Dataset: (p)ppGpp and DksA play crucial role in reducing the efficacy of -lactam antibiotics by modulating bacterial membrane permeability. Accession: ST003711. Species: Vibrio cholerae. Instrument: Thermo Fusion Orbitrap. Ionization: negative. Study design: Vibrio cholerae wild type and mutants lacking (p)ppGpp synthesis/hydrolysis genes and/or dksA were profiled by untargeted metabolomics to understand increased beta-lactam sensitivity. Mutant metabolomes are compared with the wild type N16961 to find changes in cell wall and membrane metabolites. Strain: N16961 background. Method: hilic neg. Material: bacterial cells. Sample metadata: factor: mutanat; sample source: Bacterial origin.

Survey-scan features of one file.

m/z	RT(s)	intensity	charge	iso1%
676.9150	251	3.5e4	-	-
367.1359	251	3.3e4	-	-
345.9949	251	2.4e4	-	-
327.0464	251	1.7e4	-	-
587.0084	251	1.6e4	-	-
524.7997	251	1.5e4	-	-
660.9411	251	1.4e4	-	-
244.9952	251	1.4e4	-	-
171.0063	251	1.3e4	-	-
359.1251	251	1.3e4	-	-
416.9530	251	1.3e4	-	-
813.0563	251	1.2e4	-	-
754.8422	251	1.2e4	-	-
662.9381	251	1.1e4	-	-
775.1005	251	1.1e4	-	-
886.9889	251	1.0e4	-	-
680.9099	251	9.6e3	-	-
292.0498	251	8.7e3	-	-
902.7076	251	8.1e3	-	-
490.8855	251	7.6e3	-	-
244.0256	251	7.5e3	-	-
476.8698	251	7.3e3	-	-
246.0675	251	6.6e3	-	-
412.9662	251	6.4e3	-	-
674.0891	251	6.1e3	-	-
602.9825	253	6.5e4	1	12
329.0047	253	4.4e4	-	-
678.9123	253	2.9e4	-	-
450.8672	253	2.2e4	-	-
752.8451	253	2.2e4	-	-
233.0780	253	2.0e4	-	-
426.9818	253	1.2e4	-	-
313.0309	253	9.4e3	-	-
900.7101	253	8.9e3	-	-
492.8827	253	8.6e3	-	-
322.9711	253	8.6e3	-	-
478.8670	253	7.5e3	-	-
472.8329	253	7.5e3	-	-
828.7751	253	7.3e3	-	-
589.0057	253	6.5e3	-	-
414.0940	253	6.5e3	-	-
399.1340	253	6.2e3	-	-
495.8574	253	6.1e3	-	-
212.0751	253	5.4e3	-	-
464.0150	255	1.6e4	-	-
454.8617	255	1.0e4	-	-
810.8036	255	7.7e3	-	-
357.2146	255	7.2e3	-	-
404.9346	255	5.6e3	-	-
414.8504	255	5.5e3	-	-
421.9249	255	5.2e3	-	-
808.8060	255	5.0e3	-	-
540.7738	257	2.6e4	-	-
238.0044	257	2.3e4	-	-
304.9991	257	1.7e4	-	-
600.7299	257	1.3e4	-	-
213.0171	257	1.3e4	-	-
485.2730	257	1.2e4	-	-
466.0122	257	1.2e4	-	-
493.8601	257	8.7e3	-	-
676.6596	257	8.0e3	-	-
768.5634	257	7.5e3	-	-
338.0187	257	5.5e3	-	-
410.6244	257	5.1e3	-	-
248.0331	258	2.1e4	-	-
302.0995	258	1.6e4	-	-
288.0839	258	1.3e4	-	-
188.0460	258	7.3e3	-	-
282.0501	258	6.5e3	-	-
418.9503	258	6.2e3	-	-
227.0563	258	5.7e3	-	-
616.7036	260	2.2e4	-	-
614.7064	260	1.2e4	-	-
246.0732	260	1.1e4	-	-
144.0453	260	9.2e3	-	-
358.1986	260	8.9e3	-	-
343.1989	260	8.3e3	-	-
99.0450	260	7.6e3	-	-
243.0278	260	5.4e3	-	-
604.7243	260	5.4e3	-	-
302.0070	262	1.5e4	-	-
165.0225	262	9.9e3	-	-
326.1098	262	9.9e3	-	-
204.0199	264	2.8e4	-	-
262.0489	264	2.0e4	-	-
300.0090	264	1.4e4	-	-
244.0659	264	1.2e4	-	-
294.1794	264	1.0e4	-	-
231.0277	264	9.5e3	-	-
206.0170	264	9.5e3	-	-
151.0399	264	5.7e3	-	-
267.0917	264	5.4e3	-	-
240.0017	266	9.3e3	-	-
222.0304	266	5.8e3	-	-
78.9187	266	5.3e3	-	-
197.8079	267	6.1e4	-	-
132.0301	267	1.9e4	-	-
173.0818	267	1.4e4	-	-
136.8629	267	7.2e3	-	-
825.8631	267	5.8e3	-	-
167.8775	267	4.9e3	-	-
356.1201	267	4.9e3	-	-
528.1351	269	4.8e4	1	21
349.1254	269	4.2e4	1	16
602.0678	269	4.0e4	-	-
676.0004	269	2.5e4	-	-
677.9975	269	2.3e4	-	-
604.0648	269	1.8e4	-	-
566.0912	269	1.4e4	-	-
751.9307	269	1.1e4	-	-
749.9331	269	9.7e3	-	-
148.0484	269	5.5e3	-	-
135.0297	271	2.7e4	-	-
308.0989	271	1.4e4	-	-
411.1272	271	1.3e4	-	-
811.2271	271	1.2e4	-	-
201.9679	271	1.2e4	-	-
242.0519	271	1.1e4	-	-
281.1075	271	1.1e4	-	-
164.0119	271	9.3e3	-	-
653.7445	271	5.5e3	-	-
147.0297	273	8.0e3	-	-
281.0363	274	5.0e4	-	-
345.0802	274	4.0e4	-	-
305.0473	274	3.6e4	-	-
217.1194	274	3.5e4	-	-
319.0584	274	2.9e4	-	-
469.9207	274	2.8e4	-	-
392.0795	274	2.2e4	-	-
392.9971	274	1.5e4	-	-
543.8534	274	1.4e4	-	-
230.0670	274	1.3e4	-	-
586.1421	274	1.2e4	-	-
414.0881	274	1.0e4	-	-
321.0555	274	8.3e3	-	-
974.8107	274	5.5e3	-	-
675.1710	274	5.5e3	-	-
102.0276	274	5.5e3	-	-
93.0344	274	5.2e3	-	-
601.8122	274	5.2e3	-	-
259.0536	274	4.9e3	-	-
147.0450	276	4.5e4	-	-
431.9469	276	2.9e4	-	-
336.0951	276	1.8e4	-	-
673.1743	276	1.6e4	-	-
539.1512	276	1.0e4	-	-
385.1618	276	9.5e3	-	-
359.0177	276	9.4e3	-	-
485.1195	276	9.1e3	-	-
433.9444	276	8.6e3	-	-
127.0148	276	5.9e3	-	-
344.1352	276	5.9e3	-	-
516.2678	276	5.6e3	-	-
207.0510	276	5.2e3	-	-
515.9085	276	5.1e3	-	-
749.0183	278	3.2e4	-	-
268.0320	278	1.7e4	-	-
507.8767	278	1.7e4	-	-
676.0893	278	1.7e4	-	-
447.1636	278	1.6e4	-	-
376.0198	278	9.9e3	-	-
383.0362	278	7.6e3	-	-
661.1086	278	6.9e3	-	-
256.0090	278	6.4e3	-	-
599.8149	278	5.9e3	-	-
613.0837	278	5.3e3	-	-
527.8793	278	5.2e3	-	-
218.0333	280	2.3e4	-	-
131.0842	280	1.3e4	-	-
451.9496	280	1.3e4	-	-
136.8629	280	1.1e4	-	-
468.9272	280	8.4e3	-	-
424.0046	280	6.2e3	-	-
198.0750	280	6.0e3	-	-
171.0298	280	6.0e3	-	-
130.0688	280	5.2e3	-	-
118.0409	280	5.0e3	-	-
357.0204	281	2.6e4	-	-
357.0011	281	1.8e4	-	-
257.0565	281	1.5e4	-	-
212.0905	281	1.0e4	-	-
381.0457	281	6.8e3	-	-
263.0887	281	6.6e3	-	-
406.9495	281	5.1e3	-	-
341.0273	281	5.1e3	-	-
228.0645	283	4.2e4	-	-
214.0488	283	3.3e4	-	-
566.1610	283	2.2e4	-	-
503.1746	283	2.0e4	-	-
413.1792	283	1.6e4	-	-
288.1565	283	1.6e4	-	-
451.1351	283	1.5e4	-	-
640.0930	283	1.5e4	-	-
351.1775	283	1.2e4	-	-
100.0402	283	9.8e3	-	-
310.1510	283	8.9e3	-	-
151.0260	283	7.2e3	-	-
319.0453	283	6.5e3	-	-
358.9984	285	8.0e3	-	-
342.5671	285	6.9e3	-	-
563.8383	285	5.5e3	-	-
161.0454	287	3.3e4	-	-
449.9524	287	1.3e4	-	-
225.0617	287	8.0e3	-	-
282.0403	287	7.5e3	-	-
187.0612	287	6.3e3	-	-
99.0086	289	2.5e4	-	-
338.1095	289	2.4e4	-	-
400.1112	289	2.0e4	-	-
462.1480	289	2.0e4	-	-
223.0015	289	1.9e4	-	-
474.0436	289	8.6e3	-	-
438.0671	289	8.1e3	-	-
190.9519	289	7.2e3	-	-
468.1374	290	1.7e4	-	-
160.0614	290	1.5e4	-	-
441.9758	290	1.3e4	-	-
506.0933	290	1.2e4	-	-
735.0414	290	9.2e3	-	-
580.0262	290	7.8e3	-	-
406.1357	290	5.8e3	-	-
113.0242	292	2.9e4	-	-
143.0348	292	2.8e4	-	-
344.1828	292	2.5e4	-	-
282.1430	292	1.8e4	-	-
605.1554	292	1.5e4	-	-
283.3501	292	1.2e4	-	-
280.8273	292	1.1e4	-	-
826.9462	292	1.1e4	-	-
752.0187	292	1.0e4	-	-
750.0213	292	9.9e3	-	-
822.9513	292	9.6e3	-	-
296.9341	292	8.5e3	-	-
167.8366	292	7.4e3	-	-
175.0724	292	6.2e3	-	-
108.0213	292	5.2e3	-	-
536.0806	292	5.2e3	-	-
677.0828	294	5.4e4	1	23
450.0073	294	1.5e4	-	-
133.0154	294	1.5e4	-	-
282.0286	294	1.4e4	-	-
686.1421	294	1.3e4	-	-
788.9715	294	1.1e4	-	-
415.9729	294	1.1e4	-	-
848.2682	294	1.1e4	-	-
182.0571	294	1.1e4	-	-
282.1292	294	1.1e4	-	-
752.9945	294	9.3e3	-	-
719.4874	294	8.2e3	-	-
282.0338	294	8.0e3	-	-
282.1390	294	8.0e3	-	-
342.1057	294	6.5e3	-	-
996.1337	294	6.1e3	-	-
537.9555	294	6.0e3	-	-
448.0492	294	5.6e3	-	-
770.9999	294	4.9e3	-	-
639.1090	296	6.5e4	1	23
625.1974	296	4.2e4	1	21
429.9497	296	3.7e4	-	-
677.0647	296	3.4e4	1	23
328.0900	296	3.3e4	1	17
364.0877	296	3.3e4	-	-
611.1818	296	3.2e4	-	-
713.0417	296	2.7e4	1	25
350.0718	296	1.9e4	-	-
464.0229	296	1.8e4	-	-
687.0936	296	1.8e4	-	-
453.9942	296	1.6e4	-	-
478.0386	296	1.2e4	-	-
659.1117	296	1.2e4	-	-
958.1777	296	1.2e4	1	54
628.1719	296	1.1e4	-	-
587.1580	296	1.1e4	-	-
701.1095	296	9.8e3	-	-
786.9741	296	9.5e3	-	-
661.0909	296	9.0e3	-	-
750.9969	296	7.6e3	-	-
886.2235	296	6.7e3	-	-
772.9973	296	5.6e3	-	-
529.9243	296	5.5e3	-	-
513.9112	296	5.3e3	-	-
527.9269	296	5.2e3	-	-
717.0360	296	5.1e3	-	-
340.0431	297	3.5e4	-	-
439.9785	297	2.3e4	-	-
282.0244	297	1.4e4	-	-
413.9758	297	1.3e4	-	-
342.0401	297	1.2e4	-	-
623.1351	297	1.1e4	-	-
922.2012	297	9.1e3	-	-
661.1086	297	7.1e3	-	-
455.9916	297	6.3e3	-	-
360.0123	297	5.7e3	-	-
438.0204	297	5.1e3	-	-
699.0647	297	5.0e3	-	-
274.0935	299	5.4e4	-	-
187.0724	299	3.9e4	-	-
751.0153	299	3.9e4	-	-
305.0474	299	3.3e4	-	-
753.0128	299	1.6e4	-	-
142.0589	299	1.5e4	-	-
898.8813	299	1.4e4	-	-
824.9487	299	1.3e4	-	-
314.0996	299	1.2e4	-	-
733.0442	299	1.0e4	-	-
352.0734	299	8.6e3	-	-
126.0559	299	8.6e3	-	-
270.0847	299	7.3e3	-	-
221.0223	299	6.9e3	-	-
488.0207	299	6.6e3	-	-
258.9783	299	6.1e3	-	-
271.0687	299	6.0e3	-	-
204.0336	301	5.0e4	-	-
505.8795	301	3.9e4	-	-
503.8823	301	3.1e4	-	-
541.8563	301	2.5e4	-	-
319.0197	301	2.2e4	-	-
350.0768	301	2.0e4	-	-
539.8591	301	1.7e4	-	-
900.8788	301	1.2e4	-	-
489.9055	301	1.0e4	-	-
487.9084	301	9.3e3	-	-
321.0165	301	7.7e3	-	-
350.0511	301	7.4e3	-	-
378.0169	301	6.7e3	-	-
471.9183	301	5.4e3	-	-
691.7187	303	1.9e4	-	-
615.7891	303	1.7e4	-	-
146.0457	303	1.6e4	-	-
579.8122	303	1.6e4	-	-
412.0912	303	1.5e4	-	-
689.7219	303	1.4e4	-	-
617.7862	303	1.1e4	-	-
577.8150	303	1.1e4	-	-
525.8823	303	1.0e4	-	-
581.8093	303	9.8e3	-	-
414.0881	303	9.4e3	-	-
765.6514	303	7.7e3	-	-
673.7477	303	7.2e3	-	-
563.8380	303	7.1e3	-	-
675.7448	303	5.4e3	-	-
597.8179	303	5.2e3	-	-
185.0567	303	4.9e3	-	-
121.0293	305	6.5e4	-	-
112.8959	305	2.4e4	-	-
201.1245	305	2.3e4	-	-
164.8390	305	8.2e3	-	-
613.7920	305	7.1e3	-	-
258.7643	306	5.4e4	-	-
256.7672	306	4.5e4	-	-
330.6999	306	3.4e4	-	-
182.8345	306	3.1e4	-	-
184.8315	306	2.9e4	-	-
316.7230	306	2.6e4	-	-
408.6269	306	2.2e4	-	-
110.8999	306	1.5e4	-	-
242.7903	306	1.4e4	-	-
274.1411	306	1.4e4	-	-
392.6526	306	1.2e4	-	-
240.7933	306	1.2e4	-	-
358.1985	306	1.1e4	-	-
410.6242	306	1.1e4	-	-
556.4919	306	1.0e4	-	-
320.7175	306	8.8e3	-	-
187.1087	306	8.2e3	-	-
632.4222	306	7.7e3	-	-
168.8575	306	6.7e3	-	-
332.6970	308	5.9e4	-	-
255.8223	308	5.0e4	-	-
334.6942	308	4.6e4	-	-
260.7615	308	3.1e4	-	-
259.8163	308	2.3e4	-	-
299.0111	308	2.3e4	-	-
318.7202	308	2.2e4	-	-
336.6915	308	2.2e4	-	-
484.5567	308	1.6e4	-	-
390.6552	308	1.2e4	-	-
464.5876	308	1.2e4	-	-
404.6323	308	8.5e3	-	-
243.0278	308	8.4e3	-	-
208.9346	308	8.1e3	-	-
183.0775	308	7.7e3	-	-
186.8286	308	7.7e3	-	-
616.4486	308	7.1e3	-	-
612.4544	308	6.8e3	-	-
486.5544	308	6.6e3	-	-
394.6501	308	6.5e3	-	-
634.4195	308	6.4e3	-	-
380.8893	308	6.2e3	-	-
334.9880	308	6.0e3	-	-
99.0449	308	5.9e3	-	-
375.2755	308	5.9e3	-	-
524.5452	308	5.4e3	-	-
108.0215	308	5.3e3	-	-
257.8193	310	5.6e4	-	-
220.9711	310	2.9e4	-	-
336.0939	310	2.8e4	-	-
482.5596	310	2.5e4	-	-
406.6296	310	2.3e4	-	-
480.5621	310	1.9e4	-	-
